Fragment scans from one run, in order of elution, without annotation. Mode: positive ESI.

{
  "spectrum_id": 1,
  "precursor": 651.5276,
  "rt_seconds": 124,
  "msms": [[651.530, 100], [59.063, 8], [532.331, 5], [184.071, 3], [649.414, 3], [615.454, 3], [59.070, 3], [598.493, 3], [511.355, 2], [457.324, 2]]
}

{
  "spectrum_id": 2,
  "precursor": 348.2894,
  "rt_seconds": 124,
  "msms": [[348.294, 100], [113.062, 54], [331.269, 39], [313.272, 22], [307.202, 22], [313.288, 16], [290.203, 16], [154.123, 15], [220.127, 14], [331.241, 11]]
}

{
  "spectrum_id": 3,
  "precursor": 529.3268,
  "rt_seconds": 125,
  "msms": [[529.330, 100], [492.344, 17], [104.107, 7], [499.799, 7], [327.291, 7], [445.198, 6], [330.206, 5], [335.127, 3], [335.219, 3], [512.399, 2]]
}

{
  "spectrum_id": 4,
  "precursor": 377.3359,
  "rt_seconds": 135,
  "msms": [[256.962, 100], [195.121, 88], [274.977, 28], [89.060, 26], [133.087, 18], [295.190, 17], [98.977, 12], [214.958, 7], [195.031, 5], [177.110, 5]]
}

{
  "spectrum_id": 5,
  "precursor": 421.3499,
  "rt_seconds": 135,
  "msms": [[421.347, 100], [239.150, 60], [89.058, 19], [133.085, 14], [257.002, 11], [300.988, 10], [379.235, 8], [338.970, 8], [274.969, 7], [177.111, 5]]
}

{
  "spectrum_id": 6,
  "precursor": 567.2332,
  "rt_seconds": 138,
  "msms": [[567.237, 100], [59.063, 22], [507.342, 4], [532.441, 4], [507.167, 4], [373.205, 3], [311.000, 2], [550.460, 2], [195.039, 1]]
}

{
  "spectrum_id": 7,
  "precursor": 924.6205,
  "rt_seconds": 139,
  "msms": [[394.351, 100], [377.324, 70], [195.123, 34], [411.049, 18], [668.288, 9], [217.016, 9], [924.628, 8], [546.364, 6], [412.050, 5], [531.269, 5]]
}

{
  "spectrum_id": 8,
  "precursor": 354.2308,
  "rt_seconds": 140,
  "msms": [[295.195, 100], [313.203, 20], [354.227, 16], [103.076, 13], [175.139, 8], [295.224, 8], [337.308, 4], [314.200, 4], [59.053, 4], [146.875, 3]]
}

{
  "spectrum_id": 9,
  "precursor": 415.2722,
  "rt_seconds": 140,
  "msms": [[295.195, 100], [355.216, 22], [313.206, 21], [415.278, 13], [296.196, 4], [373.223, 3], [119.086, 2]]
}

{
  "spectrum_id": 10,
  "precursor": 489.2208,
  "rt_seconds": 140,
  "msms": [[489.222, 100], [232.981, 47], [294.992, 11], [250.995, 9], [148.889, 7], [295.196, 4], [146.875, 4], [237.076, 3], [195.041, 2], [313.201, 2]]
}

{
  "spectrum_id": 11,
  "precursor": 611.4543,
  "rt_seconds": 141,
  "msms": [[295.195, 100], [551.433, 75], [313.205, 21], [576.469, 16], [594.482, 13], [355.217, 12], [558.456, 7], [569.443, 5], [280.236, 5], [279.231, 4]]
}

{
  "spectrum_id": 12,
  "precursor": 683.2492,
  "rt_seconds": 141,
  "msms": [[427.011, 100], [683.249, 91], [445.020, 14], [324.903, 8], [232.982, 6], [489.375, 3], [146.875, 2], [342.914, 2]]
}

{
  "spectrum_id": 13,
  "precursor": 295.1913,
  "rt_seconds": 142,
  "msms": [[295.195, 100], [195.037, 14], [237.082, 13], [116.968, 8], [239.127, 1], [196.039, 1], [277.217, 1], [221.115, 1], [278.181, 1], [137.060, 1]]
}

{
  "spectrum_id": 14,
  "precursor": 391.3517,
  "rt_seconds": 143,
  "msms": [[391.355, 100], [59.063, 50], [149.023, 45], [374.309, 6], [373.064, 6], [196.039, 6], [195.037, 5], [331.030, 4], [197.038, 4], [167.035, 4]]
}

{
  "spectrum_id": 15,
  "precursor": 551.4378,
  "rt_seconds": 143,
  "msms": [[295.194, 100], [551.435, 81], [534.293, 78], [119.086, 22], [313.205, 18], [120.091, 10], [237.166, 9], [414.194, 8], [238.169, 7], [357.294, 5]]
}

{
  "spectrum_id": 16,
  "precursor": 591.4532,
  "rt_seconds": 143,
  "msms": [[591.458, 100], [59.063, 29], [533.347, 13], [556.441, 8], [574.452, 7], [573.444, 7], [339.252, 5], [355.283, 3], [311.221, 3], [538.420, 2]]
}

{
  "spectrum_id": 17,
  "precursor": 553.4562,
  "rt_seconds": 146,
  "msms": [[553.463, 100], [553.448, 50], [59.063, 50], [493.204, 20], [195.040, 11], [491.302, 5]]
}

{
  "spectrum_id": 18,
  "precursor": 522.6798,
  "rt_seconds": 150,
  "msms": [[184.073, 100], [486.393, 34], [504.414, 32], [504.338, 25], [459.228, 20], [491.804, 17], [104.108, 17], [500.787, 14], [217.015, 7], [403.213, 6]]
}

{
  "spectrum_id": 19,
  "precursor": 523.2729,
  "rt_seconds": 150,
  "msms": [[523.276, 100], [505.425, 22], [463.245, 14], [59.062, 14], [184.073, 14], [403.206, 11], [403.232, 9], [185.069, 4], [463.206, 3], [235.151, 1]]
}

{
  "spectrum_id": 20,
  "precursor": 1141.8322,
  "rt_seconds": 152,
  "msms": [[1141.836, 100], [546.352, 82], [547.353, 58], [487.279, 5], [488.279, 2]]
}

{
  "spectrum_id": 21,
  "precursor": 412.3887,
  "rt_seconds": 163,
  "msms": [[412.387, 100], [59.063, 70], [353.262, 13], [293.005, 9], [218.020, 8], [217.015, 7], [232.983, 6], [352.034, 2], [100.110, 2], [292.013, 1]]
}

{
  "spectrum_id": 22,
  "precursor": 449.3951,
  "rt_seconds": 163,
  "msms": [[59.064, 100], [414.367, 58], [431.356, 56], [403.360, 50], [322.313, 39], [413.333, 37], [385.340, 30], [396.362, 12], [340.296, 11], [254.999, 10]]
}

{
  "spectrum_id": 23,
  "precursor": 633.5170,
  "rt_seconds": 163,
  "msms": [[633.518, 100], [59.064, 14], [355.216, 2], [355.229, 2], [615.429, 2], [353.184, 1]]
}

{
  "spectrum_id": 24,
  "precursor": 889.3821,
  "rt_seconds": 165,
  "msms": [[253.089, 100], [889.388, 28], [695.353, 28], [195.037, 27], [59.063, 7]]
}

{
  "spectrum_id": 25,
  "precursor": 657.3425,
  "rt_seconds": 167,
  "msms": [[640.310, 100], [584.248, 34], [657.336, 18], [583.245, 11], [637.300, 9], [528.184, 6], [638.303, 5], [639.310, 5], [527.183, 4], [581.239, 3]]
}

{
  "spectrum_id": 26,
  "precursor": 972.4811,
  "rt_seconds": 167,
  "msms": [[637.301, 100], [654.325, 23], [581.237, 16], [972.474, 16], [525.172, 2]]
}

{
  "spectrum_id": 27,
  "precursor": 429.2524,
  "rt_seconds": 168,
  "msms": [[295.195, 100], [429.251, 98], [313.207, 18], [369.230, 12]]
}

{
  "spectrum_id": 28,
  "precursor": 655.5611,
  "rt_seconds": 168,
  "msms": [[638.306, 100], [582.245, 44], [526.183, 11], [581.242, 8], [525.178, 4], [337.025, 2], [393.087, 2], [394.088, 2], [637.305, 2]]
}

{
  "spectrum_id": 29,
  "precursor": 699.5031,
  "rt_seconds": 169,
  "msms": [[699.503, 100], [369.238, 48], [295.194, 45], [625.466, 34], [387.242, 31], [607.458, 29], [639.482, 22], [313.203, 10], [639.316, 10], [534.363, 7]]
}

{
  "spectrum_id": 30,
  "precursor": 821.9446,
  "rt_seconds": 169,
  "msms": [[637.306, 100], [659.282, 100], [656.809, 36], [654.316, 19], [581.234, 16], [492.194, 6], [331.280, 3], [821.939, 3], [654.350, 2]]
}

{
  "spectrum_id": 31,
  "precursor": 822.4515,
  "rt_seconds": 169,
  "msms": [[659.284, 100], [660.297, 87], [637.305, 76], [638.307, 53], [657.309, 40], [492.186, 25], [654.332, 18], [582.242, 16], [655.337, 16], [822.463, 14]]
}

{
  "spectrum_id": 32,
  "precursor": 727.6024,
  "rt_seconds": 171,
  "msms": [[727.599, 100], [59.063, 13], [397.256, 8], [637.296, 7], [195.034, 4], [533.435, 2], [397.181, 1]]
}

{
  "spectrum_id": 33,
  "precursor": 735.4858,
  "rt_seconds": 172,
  "msms": [[735.481, 100], [699.505, 32], [625.468, 24], [295.193, 24], [607.456, 16], [369.230, 15], [387.239, 14], [405.209, 9], [313.203, 3], [461.266, 2]]
}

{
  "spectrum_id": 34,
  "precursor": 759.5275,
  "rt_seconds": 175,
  "msms": [[759.528, 100], [429.250, 84], [699.503, 34], [295.194, 22], [625.467, 9], [369.229, 9], [607.461, 8], [387.246, 7], [313.207, 4], [371.047, 3]]
}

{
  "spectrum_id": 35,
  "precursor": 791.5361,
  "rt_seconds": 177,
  "msms": [[791.537, 100], [195.036, 90], [597.444, 86], [597.319, 28], [597.469, 13], [461.207, 10], [261.117, 9], [731.341, 7], [597.288, 7], [261.153, 4]]
}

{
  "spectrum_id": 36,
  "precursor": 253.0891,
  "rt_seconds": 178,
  "msms": [[195.036, 100], [116.968, 78], [59.063, 38], [253.089, 9], [114.951, 4], [134.977, 4], [88.937, 4], [152.987, 2]]
}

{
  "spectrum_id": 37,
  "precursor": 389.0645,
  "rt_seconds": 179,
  "msms": [[195.036, 100], [116.968, 28], [371.054, 18], [389.065, 5], [134.978, 4], [152.988, 2]]
}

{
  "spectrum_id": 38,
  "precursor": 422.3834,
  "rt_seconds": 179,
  "msms": [[319.284, 100], [422.381, 27], [405.362, 23], [301.273, 15], [151.096, 14], [89.061, 12], [405.344, 10], [321.209, 8], [195.040, 8], [315.016, 6]]
}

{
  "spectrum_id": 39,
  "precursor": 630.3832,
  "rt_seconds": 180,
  "msms": [[630.378, 100], [531.274, 46], [100.111, 16], [119.085, 10], [411.188, 7], [263.126, 6], [397.196, 6], [411.169, 4], [598.446, 3], [567.401, 3]]
}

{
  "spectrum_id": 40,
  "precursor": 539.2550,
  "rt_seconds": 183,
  "msms": [[539.252, 100], [159.078, 32], [184.072, 20], [522.417, 16], [504.408, 16], [483.199, 16], [231.079, 7], [521.366, 6], [521.398, 6], [185.075, 5]]
}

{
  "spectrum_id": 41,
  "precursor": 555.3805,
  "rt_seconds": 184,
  "msms": [[372.100, 100], [356.070, 88], [555.377, 69], [224.067, 37], [371.099, 34], [355.069, 24], [207.032, 20], [282.050, 19], [281.048, 15], [223.068, 13]]
}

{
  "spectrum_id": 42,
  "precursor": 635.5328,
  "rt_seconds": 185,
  "msms": [[635.530, 100], [355.219, 39], [59.062, 15], [373.230, 14], [337.209, 7], [553.246, 4], [553.273, 3], [353.270, 3], [441.381, 2], [354.208, 2]]
}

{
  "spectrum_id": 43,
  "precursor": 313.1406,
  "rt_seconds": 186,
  "msms": [[149.023, 100], [91.056, 69], [205.089, 28], [239.074, 8], [59.065, 4], [119.087, 3]]
}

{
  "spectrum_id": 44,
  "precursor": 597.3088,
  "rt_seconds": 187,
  "msms": [[597.303, 100], [562.495, 90], [544.473, 27], [579.492, 20], [59.063, 20], [317.273, 19], [281.246, 19], [561.486, 19], [263.240, 18], [299.258, 11]]
}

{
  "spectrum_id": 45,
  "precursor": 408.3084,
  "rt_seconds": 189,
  "msms": [[250.177, 100], [408.306, 78], [221.175, 73], [266.173, 38], [362.301, 22], [406.290, 18], [81.019, 14], [206.153, 12], [391.336, 8], [222.185, 8]]
}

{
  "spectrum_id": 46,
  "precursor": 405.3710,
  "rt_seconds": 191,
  "msms": [[405.368, 100], [59.062, 24], [388.320, 18], [195.038, 16], [388.246, 9], [335.294, 8], [321.284, 8], [174.135, 8], [245.195, 7], [81.069, 7]]
}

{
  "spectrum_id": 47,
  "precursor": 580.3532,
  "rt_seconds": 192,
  "msms": [[195.036, 100], [580.347, 19], [562.479, 12], [544.486, 9], [116.968, 7], [279.225, 5], [545.498, 3], [392.398, 3], [527.455, 2], [504.281, 2]]
}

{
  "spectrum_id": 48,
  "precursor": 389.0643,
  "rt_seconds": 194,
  "msms": [[195.036, 100], [116.968, 26], [371.057, 17], [389.066, 6], [134.978, 4], [329.243, 2]]
}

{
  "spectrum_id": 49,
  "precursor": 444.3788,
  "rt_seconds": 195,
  "msms": [[444.381, 100], [324.231, 61], [310.211, 56], [384.249, 39], [59.063, 36], [309.211, 28], [100.113, 26], [328.226, 20], [323.226, 18], [342.238, 14]]
}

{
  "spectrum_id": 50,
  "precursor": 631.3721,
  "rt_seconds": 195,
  "msms": [[631.373, 100], [59.063, 10], [195.037, 9], [253.090, 9], [437.188, 6], [532.014, 3], [532.280, 3], [100.112, 1], [599.463, 1]]
}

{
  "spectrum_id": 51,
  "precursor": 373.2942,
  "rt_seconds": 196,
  "msms": [[313.270, 100], [356.107, 85], [355.276, 85], [245.235, 71], [332.283, 41], [59.070, 26], [59.062, 9]]
}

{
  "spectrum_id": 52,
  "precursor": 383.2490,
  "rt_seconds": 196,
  "msms": [[323.226, 100], [383.253, 17], [341.234, 13], [324.232, 3]]
}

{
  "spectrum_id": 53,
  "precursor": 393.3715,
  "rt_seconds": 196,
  "msms": [[352.315, 100], [149.026, 56], [217.019, 14], [195.036, 13], [59.063, 12], [71.087, 10], [151.033, 9], [115.071, 9], [376.323, 7], [207.167, 6]]
}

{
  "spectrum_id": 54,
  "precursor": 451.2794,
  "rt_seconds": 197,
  "msms": [[342.308, 100], [416.350, 87], [389.269, 71], [59.063, 71], [391.255, 36], [416.333, 30], [415.336, 24], [434.378, 13], [341.307, 11], [416.310, 6]]
}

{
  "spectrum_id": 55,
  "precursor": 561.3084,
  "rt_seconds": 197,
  "msms": [[217.018, 100], [561.309, 23], [367.281, 16], [501.263, 4], [543.471, 4], [405.380, 3]]
}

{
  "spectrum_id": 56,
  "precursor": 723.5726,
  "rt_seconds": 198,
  "msms": [[379.282, 100], [367.283, 55], [723.579, 9], [663.483, 6], [706.466, 4], [351.306, 3], [663.522, 3], [338.202, 3], [682.480, 2], [540.453, 2]]
}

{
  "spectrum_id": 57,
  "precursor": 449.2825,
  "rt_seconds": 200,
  "msms": [[367.283, 100], [389.265, 40], [449.279, 25], [432.329, 20], [315.225, 18], [329.231, 11], [195.033, 7], [414.318, 6], [104.994, 6], [59.063, 5]]
}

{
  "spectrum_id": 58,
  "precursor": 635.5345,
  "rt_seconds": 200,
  "msms": [[635.531, 100], [59.063, 12], [517.259, 10], [329.242, 10], [575.295, 8], [329.254, 3], [232.989, 3], [355.232, 2], [351.305, 2], [373.224, 2]]
}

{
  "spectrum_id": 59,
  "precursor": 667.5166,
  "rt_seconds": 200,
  "msms": [[667.516, 100], [323.226, 42], [607.496, 31], [309.210, 17], [341.237, 10], [383.254, 10], [327.224, 5], [625.517, 3], [665.387, 2], [382.263, 2]]
}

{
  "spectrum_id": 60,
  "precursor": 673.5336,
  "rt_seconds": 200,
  "msms": [[329.242, 100], [673.533, 68], [367.281, 22], [389.265, 7], [613.415, 4], [613.504, 4]]
}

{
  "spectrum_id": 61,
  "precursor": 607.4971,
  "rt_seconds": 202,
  "msms": [[607.500, 100], [323.226, 95], [341.238, 21], [547.244, 16], [413.272, 10], [367.279, 10], [217.018, 7], [59.064, 5], [195.038, 5], [549.355, 4]]
}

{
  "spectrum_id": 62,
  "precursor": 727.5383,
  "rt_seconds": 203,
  "msms": [[667.515, 100], [443.269, 26], [323.226, 23], [607.496, 20], [309.211, 18], [727.533, 13], [383.247, 10], [341.236, 4], [327.216, 3], [685.516, 3]]
}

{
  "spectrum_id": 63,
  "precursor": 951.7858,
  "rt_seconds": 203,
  "msms": [[667.519, 100], [607.483, 11], [323.222, 8], [891.755, 6], [607.502, 4], [891.789, 4], [383.238, 3], [828.533, 3], [309.211, 2]]
}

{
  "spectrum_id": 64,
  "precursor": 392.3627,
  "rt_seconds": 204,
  "msms": [[59.063, 100], [392.364, 66], [149.024, 26], [351.305, 14], [234.204, 8], [150.026, 7], [204.192, 6], [375.300, 5], [205.207, 3], [168.032, 3]]
}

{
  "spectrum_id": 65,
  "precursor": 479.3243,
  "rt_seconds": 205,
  "msms": [[479.329, 100], [59.064, 39], [314.988, 14], [195.036, 8], [405.219, 7], [396.984, 5], [341.305, 5], [100.115, 3]]
}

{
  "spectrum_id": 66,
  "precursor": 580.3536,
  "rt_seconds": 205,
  "msms": [[195.036, 100], [580.357, 13], [116.967, 8], [562.493, 7], [152.989, 3]]
}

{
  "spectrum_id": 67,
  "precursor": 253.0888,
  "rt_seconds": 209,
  "msms": [[195.036, 100], [116.968, 69], [59.063, 35], [253.088, 11], [134.979, 5], [152.988, 3], [88.937, 3], [114.952, 2]]
}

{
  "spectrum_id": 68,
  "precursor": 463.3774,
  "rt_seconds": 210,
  "msms": [[463.371, 100], [445.364, 96], [446.129, 23], [427.355, 22], [177.090, 14], [417.377, 12], [181.084, 10], [403.352, 9], [139.074, 9], [149.062, 9]]
}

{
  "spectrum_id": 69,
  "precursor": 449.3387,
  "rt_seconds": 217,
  "msms": [[449.339, 100], [59.064, 62], [414.331, 45], [432.338, 42], [342.307, 34], [341.306, 11], [396.329, 9], [195.037, 8], [387.331, 8], [367.278, 5]]
}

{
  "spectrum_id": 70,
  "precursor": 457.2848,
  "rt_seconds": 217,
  "msms": [[323.224, 100], [457.282, 70], [341.236, 17], [397.260, 14], [396.994, 3], [379.254, 2]]
}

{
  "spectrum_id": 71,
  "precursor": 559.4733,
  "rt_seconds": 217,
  "msms": [[559.470, 100], [201.043, 25], [365.324, 11], [541.456, 6], [286.077, 4], [219.057, 3], [403.358, 3], [381.290, 3], [323.220, 3], [195.036, 3]]
}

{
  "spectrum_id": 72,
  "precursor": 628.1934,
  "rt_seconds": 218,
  "msms": [[371.099, 100], [355.069, 84], [628.195, 46], [435.380, 39], [445.119, 27], [429.090, 25], [223.062, 24], [266.999, 19], [341.021, 19], [281.050, 19]]
}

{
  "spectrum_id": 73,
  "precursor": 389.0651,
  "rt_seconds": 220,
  "msms": [[195.036, 100], [116.968, 29], [371.054, 20], [389.066, 5], [134.978, 4], [152.986, 2]]
}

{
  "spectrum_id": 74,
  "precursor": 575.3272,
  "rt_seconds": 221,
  "msms": [[217.017, 100], [575.326, 26], [381.297, 10], [558.459, 5], [278.222, 2], [457.285, 2]]
}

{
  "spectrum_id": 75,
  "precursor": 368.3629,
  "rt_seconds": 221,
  "msms": [[59.063, 100], [368.360, 24], [183.103, 5], [149.022, 4], [351.255, 3]]
}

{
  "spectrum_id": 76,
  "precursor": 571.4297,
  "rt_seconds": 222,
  "msms": [[571.438, 100], [562.912, 14], [554.480, 10], [554.513, 10], [133.091, 8], [429.972, 7], [518.443, 4], [89.063, 3], [133.082, 3], [372.234, 2]]
}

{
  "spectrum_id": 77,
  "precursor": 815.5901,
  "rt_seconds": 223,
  "msms": [[457.283, 100], [815.590, 88], [755.567, 38], [323.226, 26], [681.531, 12], [397.262, 11], [663.520, 9], [415.274, 7], [341.235, 5]]
}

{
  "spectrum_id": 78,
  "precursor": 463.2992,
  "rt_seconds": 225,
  "msms": [[381.297, 100], [463.295, 42], [403.277, 14], [446.118, 8], [104.992, 7], [329.248, 4], [445.394, 4], [430.096, 3], [342.014, 3], [403.292, 3]]
}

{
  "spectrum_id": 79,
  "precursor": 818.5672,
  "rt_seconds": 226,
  "msms": [[818.564, 100], [460.257, 71], [323.225, 16], [397.261, 6], [755.567, 5], [341.235, 3], [478.268, 3], [681.529, 2], [756.568, 2], [663.522, 2]]
}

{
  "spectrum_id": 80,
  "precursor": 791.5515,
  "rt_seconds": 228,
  "msms": [[791.546, 100], [755.567, 30], [681.531, 20], [663.524, 19], [323.227, 18], [415.273, 11], [397.264, 10], [433.240, 9], [341.235, 3], [489.309, 2]]
}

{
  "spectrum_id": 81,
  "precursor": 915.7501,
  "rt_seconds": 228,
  "msms": [[557.444, 100], [378.289, 46], [736.595, 21], [557.945, 4], [915.756, 3], [481.188, 2]]
}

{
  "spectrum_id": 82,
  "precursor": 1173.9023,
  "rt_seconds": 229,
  "msms": [[815.589, 100], [457.284, 28], [755.567, 25], [1173.890, 3], [663.520, 2]]
}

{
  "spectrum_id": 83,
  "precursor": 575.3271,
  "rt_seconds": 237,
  "msms": [[217.018, 100], [575.325, 35], [381.295, 10], [558.457, 9], [457.278, 7], [557.454, 5], [413.264, 4], [279.246, 2], [279.224, 2]]
}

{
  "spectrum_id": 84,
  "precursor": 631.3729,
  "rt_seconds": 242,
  "msms": [[631.366, 100], [356.068, 35], [374.098, 34], [373.106, 30], [357.067, 30], [358.070, 28], [448.120, 28], [372.098, 23], [59.062, 17], [355.064, 16]]
}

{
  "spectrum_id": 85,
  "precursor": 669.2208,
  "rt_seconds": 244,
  "msms": [[669.223, 100], [59.063, 23], [560.472, 3], [310.936, 3], [441.986, 2], [609.284, 2], [475.223, 2], [381.309, 1], [635.004, 1], [537.044, 1]]
}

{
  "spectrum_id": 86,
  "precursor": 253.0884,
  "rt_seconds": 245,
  "msms": [[195.037, 100], [116.969, 73], [59.063, 40], [253.091, 10], [134.979, 6], [152.990, 3], [114.953, 3], [88.938, 3]]
}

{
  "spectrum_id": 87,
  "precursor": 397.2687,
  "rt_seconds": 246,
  "msms": [[397.269, 100], [323.225, 95], [149.023, 33], [341.235, 31], [380.215, 28], [150.026, 13], [314.993, 9], [195.039, 9], [59.061, 8], [232.982, 8]]
}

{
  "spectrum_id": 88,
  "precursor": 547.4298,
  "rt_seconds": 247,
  "msms": [[427.012, 100], [530.424, 67], [487.060, 34], [59.063, 27], [487.034, 24], [253.087, 18], [195.037, 14], [487.016, 14], [512.407, 13], [323.230, 12]]
}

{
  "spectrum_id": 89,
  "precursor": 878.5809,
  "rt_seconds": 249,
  "msms": [[878.574, 100], [527.299, 25], [693.357, 17], [749.416, 17], [415.173, 11], [675.352, 11], [637.305, 9], [787.447, 8], [693.382, 7], [619.300, 7]]
}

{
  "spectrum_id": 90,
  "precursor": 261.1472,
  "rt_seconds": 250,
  "msms": [[98.975, 100], [99.981, 59], [159.998, 42], [158.998, 41], [243.208, 23], [160.033, 17], [141.003, 16], [159.029, 16], [201.043, 15], [140.004, 13]]
}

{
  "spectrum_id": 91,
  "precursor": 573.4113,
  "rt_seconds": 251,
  "msms": [[573.403, 100], [161.131, 41], [59.063, 22], [119.086, 15], [195.033, 13], [133.099, 11], [397.203, 7], [121.099, 7], [556.447, 5], [513.321, 5]]
}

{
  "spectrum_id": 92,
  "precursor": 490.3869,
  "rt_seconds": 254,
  "msms": [[100.112, 100], [490.385, 79], [296.322, 22], [87.043, 5], [195.039, 4]]
}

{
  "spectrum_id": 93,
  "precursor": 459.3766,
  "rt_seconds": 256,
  "msms": [[59.063, 100], [459.377, 65], [424.367, 9], [290.888, 8], [401.343, 7], [325.236, 6], [325.249, 6], [323.224, 6], [307.248, 6], [424.330, 4]]
}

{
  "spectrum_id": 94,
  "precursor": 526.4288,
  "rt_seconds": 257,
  "msms": [[526.426, 100], [327.199, 40], [89.063, 12], [133.088, 10], [177.091, 9], [177.110, 4], [509.183, 4], [283.170, 4], [509.393, 3], [239.152, 2]]
}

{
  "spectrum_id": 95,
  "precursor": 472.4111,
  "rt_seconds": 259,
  "msms": [[352.261, 100], [472.404, 85], [413.265, 74], [59.063, 70], [412.278, 52], [412.040, 42], [338.244, 30], [323.226, 22], [437.393, 19], [338.212, 17]]
}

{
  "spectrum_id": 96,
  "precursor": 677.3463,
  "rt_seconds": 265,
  "msms": [[677.343, 100], [617.440, 15], [59.063, 7], [579.540, 5], [617.150, 4], [617.466, 4], [184.071, 2], [615.239, 2], [184.087, 1], [617.165, 1]]
}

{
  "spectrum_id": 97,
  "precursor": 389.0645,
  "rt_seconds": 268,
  "msms": [[195.036, 100], [116.968, 28], [371.055, 20], [389.063, 6], [134.979, 4]]
}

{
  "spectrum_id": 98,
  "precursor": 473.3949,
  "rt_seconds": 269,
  "msms": [[59.063, 100], [473.392, 76], [195.036, 31], [279.094, 15], [237.082, 9], [116.969, 6], [413.266, 5], [293.003, 3], [414.267, 3], [428.976, 2]]
}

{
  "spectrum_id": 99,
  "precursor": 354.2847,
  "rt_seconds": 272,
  "msms": [[354.284, 100], [103.076, 41], [175.133, 27], [313.326, 10], [59.052, 10], [232.981, 9], [294.006, 9], [337.256, 8], [293.007, 7], [87.045, 6]]
}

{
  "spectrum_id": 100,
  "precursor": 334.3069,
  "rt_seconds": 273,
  "msms": [[334.306, 100], [293.006, 15], [232.974, 15], [250.990, 8], [232.987, 8], [146.876, 6], [148.891, 2]]
}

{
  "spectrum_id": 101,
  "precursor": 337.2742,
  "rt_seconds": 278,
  "msms": [[279.092, 100], [59.063, 28], [277.021, 19], [201.046, 13], [216.949, 13], [303.305, 7], [71.087, 6], [195.032, 5], [143.116, 4], [321.312, 3]]
}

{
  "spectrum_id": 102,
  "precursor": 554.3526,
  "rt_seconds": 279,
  "msms": [[217.018, 100], [554.351, 23], [360.326, 5], [371.101, 2]]
}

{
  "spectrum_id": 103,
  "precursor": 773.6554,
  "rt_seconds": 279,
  "msms": [[436.309, 100], [376.289, 11], [419.316, 4], [394.299, 2], [435.342, 2]]
}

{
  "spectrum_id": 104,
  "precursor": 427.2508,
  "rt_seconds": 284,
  "msms": [[427.250, 100], [179.000, 17], [164.984, 10], [247.064, 9], [194.997, 6], [261.079, 4], [180.981, 3], [263.060, 3], [265.073, 1], [329.151, 1]]
}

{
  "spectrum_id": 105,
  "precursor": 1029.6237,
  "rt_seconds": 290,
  "msms": [[643.288, 100], [1029.630, 38], [622.311, 15], [621.308, 11], [639.343, 4], [409.324, 2], [638.340, 2]]
}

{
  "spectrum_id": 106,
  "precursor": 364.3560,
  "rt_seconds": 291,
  "msms": [[347.328, 100], [329.323, 16], [329.246, 13], [251.231, 8], [139.112, 7], [165.161, 7], [109.103, 6], [282.279, 6], [123.114, 5], [97.102, 5]]
}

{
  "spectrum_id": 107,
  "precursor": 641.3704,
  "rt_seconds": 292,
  "msms": [[624.318, 100], [512.192, 15], [568.255, 15], [511.187, 10], [567.253, 5], [623.314, 4], [455.130, 3], [456.131, 3], [510.187, 2], [336.179, 2]]
}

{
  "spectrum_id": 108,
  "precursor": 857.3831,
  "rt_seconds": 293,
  "msms": [[237.082, 100], [857.386, 35], [195.034, 27], [643.285, 5], [116.966, 3], [237.113, 2], [797.420, 2]]
}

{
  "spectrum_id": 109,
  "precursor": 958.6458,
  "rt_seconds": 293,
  "msms": [[621.309, 100], [958.637, 45], [565.245, 11], [509.184, 8], [338.341, 3], [335.178, 2]]
}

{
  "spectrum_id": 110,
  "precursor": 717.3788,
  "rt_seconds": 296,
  "msms": [[717.377, 100], [97.077, 45], [644.290, 16], [184.073, 8], [338.278, 5], [643.289, 4], [657.462, 3], [283.287, 3], [467.371, 3], [282.276, 3]]
}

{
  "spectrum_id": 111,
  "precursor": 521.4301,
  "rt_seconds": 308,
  "msms": [[521.430, 100], [59.063, 33], [427.353, 8], [503.407, 6], [195.036, 6], [445.361, 5], [417.171, 3], [116.971, 2], [361.085, 1], [403.359, 1]]
}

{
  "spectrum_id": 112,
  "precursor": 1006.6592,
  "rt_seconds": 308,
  "msms": [[1006.658, 100], [765.380, 16], [821.441, 14], [709.315, 12], [747.373, 8], [653.254, 6], [635.246, 4], [731.410, 4], [877.511, 3], [653.278, 3]]
}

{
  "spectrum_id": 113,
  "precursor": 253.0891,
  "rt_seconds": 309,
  "msms": [[195.037, 100], [116.968, 76], [59.063, 40], [253.091, 10], [134.980, 6], [88.937, 3], [114.954, 2], [152.988, 2]]
}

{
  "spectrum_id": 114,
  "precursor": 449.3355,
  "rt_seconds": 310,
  "msms": [[59.064, 100], [195.036, 13], [416.369, 8], [414.364, 8], [254.999, 6], [431.398, 6], [369.292, 4], [346.927, 4], [253.085, 3], [196.036, 2]]
}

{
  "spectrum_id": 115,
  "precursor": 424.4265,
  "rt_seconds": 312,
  "msms": [[424.423, 100], [59.063, 96], [407.340, 8], [239.149, 8], [133.092, 3], [149.025, 3], [366.363, 3], [364.192, 2]]
}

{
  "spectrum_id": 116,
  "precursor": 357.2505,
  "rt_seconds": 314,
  "msms": [[357.249, 100], [348.243, 36], [162.947, 24], [284.265, 13], [236.240, 9], [118.921, 8], [104.109, 5], [180.963, 4], [184.071, 3], [266.148, 3]]
}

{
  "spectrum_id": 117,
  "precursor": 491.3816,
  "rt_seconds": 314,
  "msms": [[491.385, 100], [59.062, 61], [456.371, 10], [456.353, 9], [59.087, 5], [117.040, 4], [199.114, 3], [195.030, 2], [116.971, 1], [117.033, 1]]
}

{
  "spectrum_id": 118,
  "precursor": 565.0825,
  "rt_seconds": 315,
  "msms": [[371.053, 100], [195.036, 27], [329.006, 14], [565.084, 10], [310.996, 5], [353.043, 4], [268.950, 3], [116.969, 3]]
}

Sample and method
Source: Homo sapiens
Sample: method: positive mode QTOF; clinical group: bipolar disorder (type I); material: fasted plasma
Study: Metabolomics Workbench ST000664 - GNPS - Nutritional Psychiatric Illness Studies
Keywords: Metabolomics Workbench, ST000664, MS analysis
